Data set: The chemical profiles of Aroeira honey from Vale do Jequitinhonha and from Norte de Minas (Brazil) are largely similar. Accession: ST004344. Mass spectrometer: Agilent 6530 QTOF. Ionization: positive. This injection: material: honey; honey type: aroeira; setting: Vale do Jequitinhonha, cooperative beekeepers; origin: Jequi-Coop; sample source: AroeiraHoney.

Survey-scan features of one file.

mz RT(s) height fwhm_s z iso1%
185.112 423 1.1e3 15 - -
353.302 423 1.7e3 27 - -
153.138 423 1.5e3 15 - -
105.035 423 1.4e3 4 - -
429.241 423 1.1e3 18 - -
313.177 423 1.1e3 7 - -
122.055 424 1.2e3 5 - -
325.270 424 1.1e3 13 - -
265.026 424 1.1e3 2 - -
279.160 424 1.8e3 21 1 30
260.091 424 1.3e3 5 - -
244.941 425 1.6e3 14 - -
273.185 425 1.6e3 7 - -
303.144 425 1.2e3 15 - -
341.265 425 1.1e3 8 - -
128.951 425 2.7e3 52 - -
107.073 425 2.0e3 17 - -
289.156 425 2.0e3 4 - -
141.002 425 1.4e3 8 - -
341.270 425 1.2e3 4 - -
365.110 425 1.2e3 3 - -
367.147 425 1.2e3 4 - -
132.081 426 3.1e3 6 - -
213.125 426 1.4e3 5 - -
943.991 426 1.3e3 27 - -
136.079 426 1.3e3 4 - -
309.096 427 2.6e3 6 - -
107.049 428 2.5e3 5 - -
152.982 428 1.2e3 4 - -
121.084 428 1.2e3 7 - -
512.374 428 4.0e3 5 1 42
232.133 428 3.4e3 65 - -
492.406 428 1.0e3 5 - -
331.129 429 4.4e3 4 1 30
276.124 429 2.9e3 4 - -
273.183 429 1.3e3 15 - -
134.942 429 1.1e3 15 - -
176.070 429 1.8e3 28 - -
446.202 429 1.6e3 14 1 24
120.907 429 1.1e3 10 - -
268.144 429 1.1e3 6 - -
349.140 430 3.7e3 4 - -
382.148 430 1.3e3 38 - -
193.930 430 1.1e3 9 - -
339.106 431 1.5e3 13 - -
124.039 431 1.4e3 5 - -
144.102 431 1.1e3 3 - -
273.096 431 1.4e3 8 - -
140.957 431 1.2e3 8 - -
134.098 432 1.2e3 13 - -
287.111 432 1.1e3 4 - -
419.315 432 1.1e3 15 - -
173.107 433 4.3e3 4 - -
123.116 433 1.5e3 10 - -
311.134 433 1.4e3 15 - -
170.995 433 1.3e3 16 - -
140.959 433 1.1e3 13 - -
381.144 434 3.3e3 43 - -
284.198 434 1.1e3 7 - -
127.041 435 1.3e3 7 - -
151.113 435 1.1e3 4 - -
117.058 435 3.0e3 6 - -
134.095 435 1.3e3 6 - -
313.175 435 1.2e3 8 - -
126.948 435 1.1e3 4 - -
133.052 436 3.4e3 5 - -
222.075 436 3.0e3 4 - -
292.119 436 1.7e3 25 - -
180.090 436 1.6e3 3 - -
192.104 436 1.4e3 7 - -
108.081 436 1.3e3 7 - -
462.231 436 1.2e3 5 - -
222.073 437 3.7e3 4 - -
149.058 437 3.3e3 9 - -
126.091 437 2.3e3 5 - -
194.118 437 1.6e3 11 - -
417.166 437 1.2e3 3 - -
175.920 437 1.1e3 5 - -
156.138 437 3.3e3 4 - -
166.086 437 3.1e3 6 - -
395.181 437 2.5e3 3 - -
187.152 437 1.3e3 8 - -
104.008 437 1.3e3 3 - -
579.295 437 1.0e3 3 - -
191.118 438 3.0e3 4 - -
303.144 438 1.1e3 6 - -
142.086 438 1.0e3 5 - -
109.045 439 2.5e3 4 - -
124.077 439 2.0e3 4 - -
167.051 439 3.3e3 5 - -
424.212 439 2.7e3 3 - -
101.038 439 2.3e3 4 - -
149.096 440 3.2e3 5 - -
111.060 440 2.2e3 5 - -
123.060 440 1.6e3 5 - -
163.111 440 1.5e3 6 - -
425.218 440 1.4e3 5 - -
127.007 440 1.1e3 6 - -
205.123 441 3.9e3 4 - -
123.079 441 3.6e3 5 - -
107.085 441 3.4e3 5 - -
325.096 441 2.7e3 4 - -
177.127 441 1.6e3 4 - -
272.186 441 1.4e3 6 - -
111.079 441 1.2e3 5 - -
137.097 441 1.2e3 5 - -
309.119 441 1.2e3 6 - -
222.024 441 1.1e3 4 - -
331.039 441 1.1e3 4 - -
206.125 441 1.0e3 4 - -
123.081 441 4.2e3 6 - -
123.044 441 2.2e3 6 - -
121.100 441 1.6e3 11 - -
161.096 441 1.3e3 6 - -
187.112 441 1.2e3 5 - -
126.949 441 1.0e3 6 - -
137.061 442 2.5e3 5 - -
125.096 442 2.2e3 6 - -
244.942 442 1.7e3 18 - -
122.969 442 1.5e3 11 - -
159.117 442 1.1e3 5 - -
190.086 442 2.9e3 32 - -
509.177 442 1.2e3 5 - -
128.143 443 3.1e3 25 - -
141.002 443 1.3e3 12 - -
247.109 443 1.1e3 3 - -
315.157 444 2.5e3 5 - -
105.033 444 1.7e3 7 - -
353.303 444 1.5e3 47 - -
341.268 444 1.2e3 18 - -
129.056 444 1.1e3 23 - -
261.042 444 1.0e3 23 - -
329.172 444 3.6e3 6 1 24
297.240 444 3.4e3 5 - -
121.029 444 3.1e3 2 - -
161.060 444 2.8e3 14 - -
107.073 444 2.8e3 4 - -
167.033 444 1.6e3 5 - -
273.184 444 1.4e3 8 - -
579.292 444 1.3e3 2 - -
255.268 444 1.2e3 6 - -
339.107 445 1.2e3 4 - -
108.081 445 1.1e3 7 - -
445.793 445 1.1e3 11 - -
123.117 445 1.1e3 6 - -
111.044 445 1.6e3 15 - -
325.271 445 1.4e3 16 - -
309.095 445 1.4e3 6 - -
145.075 445 1.1e3 5 - -
133.928 446 2.0e3 28 - -
258.170 446 2.0e3 13 - -
107.049 446 1.3e3 16 - -
429.240 446 1.1e3 11 - -
152.905 446 1.2e3 4 - -
154.050 447 3.3e3 4 - -
227.125 447 2.4e3 3 - -
222.112 447 2.2e3 5 - -
185.111 447 1.6e3 5 - -
321.144 447 1.1e3 4 - -
313.182 447 1.0e3 3 - -
159.067 447 4.2e3 4 - -
160.074 447 1.2e3 5 - -
258.172 448 1.7e3 4 - -
241.107 448 1.2e3 5 - -
267.139 448 1.6e3 2 - -
177.110 449 1.1e3 3 - -
300.180 450 3.6e3 5 - -
322.131 451 1.8e3 5 - -
308.111 451 1.2e3 4 - -
185.040 451 1.1e3 7 - -
313.129 451 3.5e3 7 1 27
146.060 451 3.0e3 4 - -
176.072 451 1.2e3 13 - -
323.206 451 1.1e3 3 - -
121.029 452 2.3e3 15 - -
322.202 453 4.0e3 6 - -
220.133 453 2.7e3 4 - -
317.115 453 1.6e3 6 - -
105.033 453 1.3e3 5 - -
122.968 453 1.3e3 20 - -
127.073 453 1.2e3 26 - -
130.086 453 1.1e3 4 - -
373.185 453 2.9e3 4 1 23
185.109 453 1.4e3 8 - -
327.108 453 1.3e3 5 - -
122.068 453 1.2e3 5 - -
313.178 453 1.1e3 7 - -
310.097 454 1.8e3 5 - -
140.957 454 1.3e3 14 - -
137.060 454 3.2e3 6 - -
127.039 454 2.0e3 6 - -
391.209 454 1.7e3 8 - -
281.101 454 1.4e3 3 - -
351.079 454 1.3e3 21 - -
136.075 455 3.2e3 5 - -
165.055 455 2.4e3 5 - -
302.194 455 1.4e3 5 - -
170.996 455 1.4e3 9 - -
109.064 455 1.3e3 9 - -
116.071 455 1.1e3 14 - -
273.185 455 1.1e3 16 - -
502.191 455 1.2e3 8 - -
126.968 456 1.3e3 51 - -
202.085 457 1.4e3 4 - -
123.118 457 1.1e3 12 - -
323.203 458 1.5e3 3 - -
185.113 458 1.0e3 7 - -
323.075 458 1.5e3 6 - -
298.098 458 1.4e3 5 - -
351.084 458 1.1e3 5 - -
291.134 459 3.1e3 3 1 22
116.931 459 1.5e3 44 - -
329.176 459 1.1e3 3 - -
381.143 459 3.8e3 39 1 32
398.181 459 2.4e3 4 - -
334.130 460 2.6e3 5 - -
334.125 460 2.0e3 6 - -
162.091 460 1.3e3 8 - -
128.951 461 2.5e3 33 - -
196.097 461 1.8e3 12 - -
208.097 461 1.4e3 15 - -
138.092 461 1.3e3 5 - -
322.163 461 1.2e3 4 - -
185.109 461 1.2e3 6 - -
294.134 462 4.1e3 11 1 28
165.103 462 3.9e3 4 1 14
128.143 462 1.8e3 9 - -
389.176 462 1.4e3 4 - -
320.117 462 1.3e3 7 - -
233.135 462 1.2e3 9 - -
402.115 462 1.2e3 7 - -
148.076 462 1.1e3 3 - -
217.106 462 1.4e3 12 - -
100.955 462 1.2e3 5 - -
153.055 462 1.2e3 6 - -
312.144 463 2.5e3 13 - -
238.145 463 1.9e3 5 - -
343.144 463 1.1e3 4 - -
281.136 463 1.4e3 8 - -
215.120 463 1.3e3 3 - -
389.180 463 1.0e3 7 - -
449.165 464 2.1e3 5 - -
275.104 464 1.9e3 4 - -
323.129 464 1.7e3 11 - -
133.064 464 1.6e3 7 - -
150.092 464 1.5e3 7 - -
152.980 464 1.4e3 12 - -
368.105 464 1.3e3 12 - -
162.055 465 3.1e3 4 - -
266.138 465 1.8e3 5 - -
265.024 465 1.8e3 38 - -
310.127 465 1.4e3 8 - -
309.098 465 4.1e3 7 1 26
360.155 465 2.5e3 11 - -
146.060 465 2.0e3 6 - -
127.039 465 1.8e3 11 - -
290.155 465 1.7e3 3 - -
291.138 465 1.3e3 8 - -
329.172 465 1.2e3 6 - -
341.263 465 1.1e3 9 - -
137.060 466 3.0e3 11 - -
161.063 466 1.5e3 5 - -
387.164 466 1.0e3 23 - -
129.102 467 1.2e3 21 - -
365.103 467 1.2e3 12 - -
376.080 467 1.1e3 6 - -
247.107 468 2.1e3 3 - -
367.147 468 1.5e3 4 - -
170.997 468 1.2e3 12 - -
290.160 468 1.7e3 8 - -
188.109 468 1.2e3 3 - -
194.117 468 1.1e3 11 - -
243.943 468 1.0e3 13 - -
186.149 469 2.0e3 13 - -
289.093 469 1.1e3 5 - -
262.135 469 2.3e3 11 - -
231.121 469 1.5e3 5 - -
114.949 470 1.0e3 7 - -
337.140 470 4.6e3 19 1 29
119.069 471 1.1e3 3 - -
175.086 471 1.5e3 7 - -
134.893 471 1.4e3 7 - -
123.116 471 1.1e3 30 - -
382.151 471 1.0e3 5 - -
110.009 472 2.5e3 9 - -
259.164 472 2.2e3 4 - -
144.101 472 1.2e3 9 - -
137.964 473 1.7e3 11 - -
217.105 473 1.3e3 21 - -
289.089 473 1.3e3 6 - -
315.154 473 1.1e3 7 - -
275.110 474 2.3e3 14 - -
279.158 474 2.0e3 11 - -
146.061 474 1.7e3 6 - -
351.082 474 1.5e3 8 - -
194.120 474 1.2e3 6 - -
140.957 474 1.2e3 10 - -
239.128 474 1.8e3 4 - -
225.109 475 1.8e3 12 - -
193.123 475 1.8e3 4 - -
363.116 475 1.5e3 10 - -
128.143 475 1.2e3 13 - -
231.120 475 2.6e3 16 - -
441.800 475 1.4e3 5 - -
202.146 475 1.2e3 4 - -
319.129 476 3.2e3 18 - -
144.066 476 1.3e3 3 - -
126.949 476 1.1e3 23 - -
327.134 476 4.4e3 4 1 35
479.166 476 2.6e3 3 - -
231.122 476 2.1e3 7 - -
123.045 476 1.8e3 7 - -
391.208 476 1.4e3 9 1 32
245.131 476 1.2e3 4 - -
243.115 476 1.1e3 8 - -
218.079 477 2.9e3 5 - -
387.161 477 2.1e3 6 1 31
371.169 477 1.9e3 5 - -
104.055 477 1.5e3 4 - -
122.036 477 1.4e3 3 - -
107.049 477 4.3e3 4 - -
120.057 477 3.4e3 4 - -
349.140 477 2.6e3 9 - -
117.057 477 2.4e3 4 - -
119.048 477 2.3e3 4 - -
105.044 477 2.1e3 5 - -
359.123 477 1.9e3 6 - -
201.126 477 1.1e3 5 - -
147.045 477 1.1e3 3 - -
234.046 478 3.6e3 5 - -
138.094 478 2.1e3 3 - -
144.077 478 1.6e3 4 - -
485.127 478 1.2e3 4 - -
521.183 478 1.1e3 5 - -
376.083 478 1.1e3 5 - -
234.043 478 3.3e3 4 - -
149.058 478 2.5e3 9 - -
310.126 478 2.1e3 7 - -
141.959 478 1.2e3 38 - -
332.019 478 1.1e3 3 - -
369.152 479 4.8e3 7 - -
323.161 479 3.2e3 7 1 30
305.149 479 2.0e3 4 - -
185.111 479 1.1e3 4 - -
254.093 480 4.2e3 4 1 29
310.130 480 2.1e3 10 - -
363.119 480 1.6e3 9 - -
320.184 480 1.5e3 4 - -
216.980 480 1.3e3 6 - -
127.039 481 1.6e3 23 - -
225.111 481 1.1e3 7 - -
303.145 481 1.1e3 4 - -
329.173 482 2.2e3 8 - -
228.102 482 1.6e3 3 - -
107.085 482 1.4e3 4 - -
529.203 482 2.4e3 10 - -
302.195 482 2.3e3 4 - -
315.157 482 1.8e3 18 - -
165.054 482 1.6e3 6 - -
370.157 482 1.3e3 5 - -
309.096 483 4.2e3 8 1 23
114.091 483 3.4e3 26 - -
110.976 483 2.8e3 58 - -
241.143 483 1.5e3 4 - -
149.096 483 1.4e3 5 - -
309.099 483 3.8e3 7 1 26
107.073 483 2.3e3 16 - -
167.106 483 1.7e3 5 - -
382.147 483 1.2e3 8 - -
279.162 483 1.1e3 3 - -
205.123 484 1.7e3 4 - -
152.906 484 1.1e3 5 - -
258.076 484 2.6e3 4 - -
338.150 484 1.4e3 4 - -
278.104 484 1.3e3 3 - -
485.106 484 1.2e3 3 - -
347.085 484 1.1e3 14 - -
192.103 485 4.3e3 5 1 19
295.127 485 1.9e3 5 - -
289.092 485 1.3e3 8 - -
105.035 485 1.2e3 9 - -
238.106 485 1.1e3 7 - -
132.081 486 4.2e3 4 - -
178.086 486 3.7e3 4 - -
227.124 486 2.7e3 7 - -
308.114 486 1.7e3 7 - -
223.059 487 1.8e3 5 - -
308.111 487 1.8e3 5 - -
242.092 487 2.3e3 3 - -
138.962 487 1.2e3 7 - -
194.118 487 1.1e3 13 - -
348.107 488 1.8e3 8 - -
351.080 488 1.5e3 17 - -
178.131 488 1.1e3 5 - -
104.050 488 1.1e3 5 - -
233.135 488 1.1e3 7 - -
234.148 488 1.2e3 17 - -
166.959 488 1.1e3 9 - -
393.222 488 1.1e3 8 - -
257.092 489 3.8e3 4 - -
